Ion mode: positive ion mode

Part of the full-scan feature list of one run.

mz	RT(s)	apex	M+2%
931.532	983	3.1e1	-
504.446	983	2.9e1	-
509.478	983	2.8e1	-
443.326	983	2.7e1	-
705.693	983	2.6e1	-
472.474	983	1.9e1	-
158.963	984	6.3e1	-
674.640	984	5.2e1	-
553.539	984	4.4e1	-
136.023	984	1.6e1	-
591.555	984	7.1e1	-
658.615	984	5.7e1	-
635.614	984	4.6e1	-
649.641	984	4.2e1	-
659.605	984	3.6e1	-
566.871	984	3.3e1	-
615.552	984	3.0e1	-
506.473	984	2.5e1	-
544.488	984	2.4e1	-
557.466	984	1.8e1	-
666.666	985	5.9e1	-
672.627	985	4.8e1	-
617.576	985	4.6e1	-
586.526	985	4.5e1	-
413.273	985	3.4e1	-
665.656	985	3.2e1	-
634.869	985	2.3e1	-
534.488	985	5.2e1	-
837.595	985	3.6e1	-
718.720	985	2.7e1	-
903.737	985	2.6e1	-
687.645	985	2.5e1	-
669.588	985	2.2e1	-
471.338	985	1.9e1	-
466.421	985	1.8e1	-
554.554	986	7.8e1	-
441.344	986	4.2e1	-
407.327	986	2.6e1	-
602.559	986	7.5e1	-
600.543	986	5.1e1	-
637.632	986	4.3e1	-
542.552	986	3.5e1	-
521.468	986	2.2e1	-
478.431	986	1.3e1	-
579.560	987	5.5e1	-
146.979	987	4.2e1	-
832.643	987	1.4e1	-
575.516	987	4.1e1	-
661.635	987	3.8e1	-
603.548	987	3.5e1	-
626.546	987	2.8e1	-
136.019	987	2.3e1	-
115.084	987	2.3e1	-
487.364	987	2.0e1	-
480.450	987	1.8e1	-
793.558	988	6.0e1	-
690.674	988	5.2e1	-
635.622	988	5.0e1	-
642.586	988	4.3e1	-
627.557	988	3.1e1	-
685.420	988	2.2e1	-
740.696	988	1.8e1	-
182.967	988	1.3e1	-
526.523	988	6.1e1	-
675.652	988	3.7e1	-
103.955	988	2.6e1	-
710.675	988	2.4e1	-
667.672	988	1.8e1	-
171.142	988	1.4e1	-
616.568	989	7.9e1	-
652.660	989	6.7e1	-
658.620	989	5.3e1	-
749.536	989	4.4e1	-
645.596	989	3.8e1	-
598.514	989	3.1e1	-
498.490	989	3.0e1	-
726.667	989	1.6e1	-
662.653	989	6.5e1	-
664.665	989	6.4e1	-
633.598	989	5.1e1	-
603.564	989	4.4e1	-
680.688	989	4.2e1	-
555.563	989	3.3e1	-
470.463	989	2.8e1	-
685.648	989	2.2e1	-
681.703	989	2.1e1	-
646.617	990	7.6e1	-
654.593	990	2.9e1	-
484.476	990	2.8e1	-
904.733	990	2.3e1	-
542.559	990	3.2e1	-
129.986	990	2.5e1	-
641.567	990	2.4e1	-
514.520	990	2.0e1	-
650.639	991	7.0e1	-
397.319	991	6.7e1	-
660.636	991	6.4e1	-
588.534	991	6.0e1	-
362.925	991	5.2e1	-
656.599	991	4.5e1	-
621.611	991	4.2e1	-
629.560	991	4.1e1	-
615.558	991	3.8e1	-
507.459	991	1.7e1	-
619.592	991	5.2e1	-
577.537	991	5.1e1	-
567.566	991	4.7e1	-
705.704	991	3.0e1	-
558.487	991	2.7e1	-
521.475	991	2.6e1	-
170.094	991	1.7e1	-
186.980	991	1.2e1	-
535.496	992	3.2e1	-
611.621	992	3.0e1	-
506.457	992	2.8e1	-
666.672	992	5.1e1	-
623.632	992	4.0e1	-
692.705	992	3.8e1	-
528.541	992	2.4e1	-
633.604	993	5.2e1	-
553.545	993	5.0e1	-
570.577	993	4.0e1	-
719.741	993	1.7e1	-
673.877	993	1.4e1	-
534.489	993	4.7e1	-
496.482	993	4.5e1	-
498.893	993	3.7e1	-
815.512	993	3.3e1	-
665.677	993	3.2e1	-
338.342	993	2.7e1	-
634.873	993	2.6e1	-
607.583	994	6.4e1	-
644.608	994	6.0e1	-
676.663	994	5.7e1	-
699.634	994	2.5e1	-
726.678	994	2.4e1	-
595.586	994	6.0e1	-
567.559	994	4.8e1	-
680.711	994	2.3e1	-
571.582	994	1.8e1	-
565.534	995	5.1e1	-
600.533	995	4.9e1	-
589.539	995	4.2e1	-
670.609	995	3.6e1	-
702.848	995	3.1e1	-
469.919	995	2.5e1	-
708.724	995	2.4e1	-
728.707	995	2.0e1	-
158.964	995	7.5e1	-
577.541	995	4.6e1	-
525.506	995	3.3e1	-
770.818	995	2.8e1	-
341.270	995	2.2e1	-
401.940	995	1.9e1	-
793.556	995	1.8e1	-
157.081	996	6.2e1	-
664.654	996	6.2e1	-
520.470	996	3.8e1	-
581.579	996	5.6e1	-
551.517	996	4.4e1	-
583.597	996	4.4e1	-
645.590	996	4.0e1	-
668.601	996	3.8e1	-
498.495	996	3.5e1	-
661.624	996	3.3e1	-
399.304	996	2.5e1	-
593.575	997	7.6e1	-
662.637	997	7.4e1	-
524.507	997	7.1e1	-
539.528	997	5.0e1	-
546.487	997	4.4e1	-
649.628	997	4.3e1	-
704.692	997	3.8e1	-
698.646	997	3.6e1	-
643.585	997	3.3e1	-
533.471	997	2.1e1	-
265.960	998	5.4e1	-
678.661	998	4.8e1	-
566.881	998	4.1e1	-
549.499	998	3.8e1	-
528.524	998	2.8e1	-
541.543	998	2.4e1	-
243.940	998	1.7e1	-
362.919	998	4.5e1	-
656.610	998	4.4e1	-
634.862	998	2.8e1	-
687.655	998	2.6e1	-
585.504	998	2.2e1	-
468.446	998	2.1e1	-
710.633	998	1.9e1	-
605.896	998	1.8e1	-
550.520	999	7.6e1	-
672.645	999	4.9e1	-
685.412	999	2.1e1	-
327.244	999	1.6e1	-
566.889	999	3.8e1	-
700.657	999	3.5e1	-
677.671	999	3.1e1	-
691.677	999	2.8e1	-
701.652	999	2.4e1	-
186.146	999	1.8e1	-
548.502	1000	6.2e1	-
560.505	1000	5.1e1	-
586.524	1000	4.3e1	-
642.595	1000	4.3e1	-
680.683	1000	3.3e1	-
545.464	1000	3.1e1	-
650.651	1000	7.1e1	-
614.547	1000	5.3e1	-
569.575	1000	4.2e1	-
653.667	1000	3.4e1	-
484.473	1000	3.0e1	-
627.561	1000	2.9e1	-
570.475	1000	2.7e1	-
575.403	1000	2.0e1	-
719.733	1000	1.8e1	-
618.573	1001	7.4e1	-
644.594	1001	6.6e1	-
612.173	1001	4.4e1	-
623.616	1001	4.4e1	-
692.690	1001	3.6e1	-
487.352	1001	2.7e1	-
462.834	1001	1.2e1	-
149.020	1001	7.0e1	-
600.549	1001	4.7e1	-
706.700	1001	3.5e1	-
537.520	1001	3.4e1	-
143.068	1001	2.1e1	-
304.975	1001	1.2e1	-
674.646	1002	5.8e1	-
676.667	1002	4.8e1	-
567.555	1002	4.7e1	-
651.647	1002	3.9e1	-
670.617	1002	3.4e1	-
494.460	1002	3.2e1	-
167.027	1002	2.2e1	-
102.126	1002	1.7e1	-
609.608	1002	6.1e1	-
621.608	1002	5.1e1	-
633.601	1002	4.6e1	-
637.623	1002	4.5e1	-
546.500	1002	4.1e1	-
537.906	1002	1.7e1	-
597.595	1003	3.5e1	-
680.703	1003	3.0e1	-
544.474	1003	3.0e1	-
450.382	1003	1.8e1	-
582.588	1003	6.9e1	-
605.575	1003	5.2e1	-
783.563	1003	4.7e1	-
572.512	1003	3.4e1	-
542.553	1003	3.4e1	-
555.548	1003	3.1e1	-
492.436	1003	2.3e1	-
610.615	1004	7.4e1	-
540.539	1004	5.5e1	-
639.662	1004	3.9e1	-
397.313	1004	3.1e1	-
615.122	1004	3.1e1	-
504.436	1004	2.3e1	-
511.494	1004	2.1e1	-
619.585	1004	5.8e1	-
631.584	1004	4.3e1	-
704.693	1004	3.7e1	-
498.897	1004	3.7e1	-
556.579	1004	3.2e1	-
685.431	1004	1.8e1	-
385.296	1004	1.8e1	-
649.634	1005	5.7e1	-
115.086	1005	4.6e1	-
575.531	1005	3.9e1	-
680.593	1005	2.9e1	-
768.718	1005	1.6e1	-
662.656	1005	6.9e1	-
526.519	1005	6.2e1	-
563.519	1005	5.0e1	-
903.737	1005	3.3e1	-
681.673	1005	3.0e1	-
265.961	1006	6.0e1	-
570.582	1006	4.3e1	-
675.640	1006	3.6e1	-
506.456	1006	3.4e1	-
399.311	1006	2.5e1	-
639.554	1006	2.4e1	-
722.740	1006	1.7e1	-
621.596	1006	6.5e1	-
603.555	1006	5.5e1	-
129.987	1006	3.2e1	-
518.460	1006	3.1e1	-
702.844	1006	3.1e1	-
609.598	1007	6.2e1	-
406.330	1007	5.9e1	-
534.496	1007	5.8e1	-
544.480	1007	3.1e1	-
698.630	1007	2.5e1	-
421.334	1007	1.7e1	-
515.339	1007	1.2e1	-
449.371	1007	1.2e1	-
631.576	1007	4.5e1	-
661.640	1007	3.2e1	-
712.668	1007	2.6e1	-
638.644	1008	7.1e1	-
524.515	1008	6.9e1	-
678.675	1008	4.9e1	-
535.492	1008	3.6e1	-
525.510	1008	3.2e1	-
561.509	1008	2.8e1	-
559.492	1008	2.7e1	-
611.629	1008	2.6e1	-
485.355	1008	2.1e1	-
454.419	1008	1.7e1	-
673.875	1008	1.4e1	-
553.537	1008	4.6e1	-
628.570	1008	4.4e1	-
684.641	1008	3.7e1	-
494.472	1008	3.3e1	-
730.711	1008	2.7e1	-
143.071	1008	2.4e1	-
838.815	1008	2.3e1	-
614.537	1009	4.5e1	-
551.524	1009	3.9e1	-
707.712	1009	2.1e1	-
554.553	1009	6.8e1	-
676.657	1009	6.3e1	-
658.612	1009	6.1e1	-
688.667	1009	5.6e1	-
591.560	1009	5.4e1	-
498.494	1009	4.2e1	-
702.673	1009	4.1e1	-
685.444	1009	2.5e1	-
663.462	1009	2.1e1	-
710.657	1009	2.1e1	-
186.145	1009	1.8e1	-
513.524	1009	1.7e1	-
490.435	1009	1.4e1	-
602.553	1010	7.9e1	-
621.605	1010	5.4e1	-
626.639	1010	3.4e1	-
399.293	1010	2.7e1	-
581.571	1010	5.9e1	-
508.479	1010	5.1e1	-
600.542	1010	4.5e1	-
670.623	1010	4.2e1	-
511.503	1010	2.6e1	-
565.544	1011	6.4e1	-
563.531	1011	4.6e1	-
903.719	1011	3.8e1	-
601.531	1011	3.7e1	-
558.483	1011	3.7e1	-
726.668	1011	2.1e1	-
504.451	1011	1.9e1	-
610.605	1011	7.5e1	-
674.649	1011	6.7e1	-
589.525	1011	5.3e1	-
539.524	1011	4.4e1	-
487.354	1011	2.7e1	-
143.066	1011	2.3e1	-
129.983	1012	2.4e1	-
540.538	1012	5.8e1	-
265.963	1012	5.7e1	-
623.618	1012	4.9e1	-
549.506	1012	3.9e1	-
703.675	1012	3.3e1	-
657.609	1012	3.0e1	-
521.477	1012	3.0e1	-
718.710	1012	2.8e1	-
550.522	1013	7.9e1	-
660.627	1013	7.0e1	-
524.508	1013	6.7e1	-
574.522	1013	5.5e1	-
633.607	1013	5.1e1	-
532.480	1013	3.9e1	-
469.911	1013	2.6e1	-
689.667	1013	2.4e1	-
157.082	1013	6.4e1	-
574.514	1013	5.3e1	-
506.453	1013	3.1e1	-
529.427	1013	2.7e1	-
514.522	1013	2.6e1	-
536.509	1014	6.7e1	-
508.466	1014	4.0e1	-
903.733	1014	3.9e1	-
783.583	1014	1.9e1	-
568.572	1014	6.7e1	-
526.514	1014	5.5e1	-
525.510	1014	3.9e1	-
496.478	1014	3.9e1	-
598.513	1014	3.4e1	-
556.442	1014	1.5e1	-
468.449	1014	1.4e1	-
362.927	1015	6.4e1	-
593.564	1015	5.5e1	-
537.512	1015	4.7e1	-
704.668	1015	3.5e1	-
494.461	1015	3.4e1	-
535.487	1015	2.8e1	-
492.446	1015	2.6e1	-
528.449	1015	1.9e1	-
906.835	1015	1.5e1	-
630.587	1015	7.6e1	-
